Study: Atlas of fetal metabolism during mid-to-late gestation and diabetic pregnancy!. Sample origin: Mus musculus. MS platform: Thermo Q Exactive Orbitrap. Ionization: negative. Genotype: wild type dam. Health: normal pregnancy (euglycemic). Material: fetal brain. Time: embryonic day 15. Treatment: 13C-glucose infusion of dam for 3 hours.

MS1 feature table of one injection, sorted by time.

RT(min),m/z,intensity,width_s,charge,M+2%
17.23,121.9656,2.2e4,14,-,-
17.23,96.0093,1.9e4,31,-,-
17.23,95.0034,1.8e4,38,-,-
17.23,858.5141,1.4e4,42,-,-
17.28,116.9434,1.3e5,59,-,-
17.28,116.9259,1.1e5,17,-,-
17.28,72.9709,3.3e4,31,-,-
17.28,125.0030,2.4e4,28,-,-
17.28,686.6550,2.3e4,28,-,-
17.28,740.5857,2.2e4,38,-,-
17.28,569.7010,2.1e4,31,-,-
17.28,840.5409,2.0e4,28,-,-
17.34,682.6469,2.6e4,38,-,-
17.34,548.7445,2.4e4,25,-,-
17.34,562.7123,2.1e4,28,-,-
17.34,522.7268,1.9e4,42,-,-
17.40,432.8150,2.2e4,14,-,-
17.40,824.5667,1.4e4,28,-,-
17.46,551.7229,1.6e4,28,-,-
17.46,764.6312,1.5e4,32,-,-
17.52,708.6366,1.4e4,32,-,-
17.57,498.7367,2.1e4,53,-,-
17.63,184.9514,2.1e4,42,-,-
17.63,712.5960,1.3e4,14,-,-
17.63,584.6886,1.3e4,21,-,-
17.69,340.8293,2.6e4,39,-,-
17.69,94.9544,1.8e4,74,-,-
17.69,125.9585,1.5e4,38,-,-
17.69,272.8374,1.5e4,35,-,-
17.75,94.9691,1.9e4,60,-,-
17.75,396.7955,1.8e4,24,-,-
17.81,182.9552,6.7e4,71,-,-
17.81,116.9271,3.0e4,46,-,-
17.81,314.8505,2.8e4,63,-,-
17.81,117.9534,2.0e4,39,-,-
17.81,161.9435,1.7e4,28,-,-
17.81,370.8043,1.7e4,35,-,-
17.81,470.7605,1.7e4,24,-,-
17.81,392.7735,1.6e4,24,-,-
17.81,518.7341,1.5e4,28,-,-
